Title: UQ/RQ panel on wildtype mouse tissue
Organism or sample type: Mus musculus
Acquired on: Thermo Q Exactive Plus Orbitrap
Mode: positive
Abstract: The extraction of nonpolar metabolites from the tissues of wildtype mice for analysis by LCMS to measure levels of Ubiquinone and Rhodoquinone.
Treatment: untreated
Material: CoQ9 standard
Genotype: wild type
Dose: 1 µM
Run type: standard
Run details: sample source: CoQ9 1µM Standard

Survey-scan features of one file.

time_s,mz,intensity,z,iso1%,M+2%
495,760.583,1.7e4,-,-,-
495,904.658,1.6e4,-,-,-
495,649.447,2.7e4,-,-,-
495,864.644,2.4e4,-,-,-
495,635.455,2.0e4,-,-,-
495,614.482,1.6e4,-,-,-
495,687.435,1.9e4,-,-,-
495,789.604,1.8e4,-,-,-
495,874.789,1.6e4,-,-,-
495,926.709,3.5e4,-,-,-
495,888.773,3.3e4,-,-,-
495,837.593,2.6e4,-,-,-
495,825.578,2.3e4,-,-,-
495,797.598,2.2e4,-,-,-
495,957.695,2.2e4,-,-,-
495,771.620,2.1e4,-,-,-
495,796.648,2.0e4,-,-,-
495,781.580,1.8e4,-,-,-
495,853.725,1.5e4,-,-,-
496,737.540,2.4e4,-,-,-
496,800.590,1.6e4,-,-,-
496,605.417,2.6e4,-,-,-
496,812.616,2.0e4,-,-,-
496,948.285,2.1e4,-,-,-
496,849.609,1.6e4,-,-,-
497,858.670,3.4e4,-,-,-
497,773.571,3.3e4,-,-,-
497,601.535,3.2e4,-,-,-
497,821.616,2.8e4,1,36,-
497,930.676,2.7e4,-,-,-
497,757.594,2.4e4,-,-,-
497,861.619,2.4e4,-,-,-
497,781.593,2.4e4,-,-,-
497,911.257,2.3e4,1,59,-
497,645.456,2.1e4,-,-,-
497,631.471,2.1e4,-,-,-
497,817.588,2.0e4,-,-,-
497,747.534,1.9e4,-,-,-
497,758.580,1.9e4,-,-,-
497,829.608,1.9e4,-,-,-
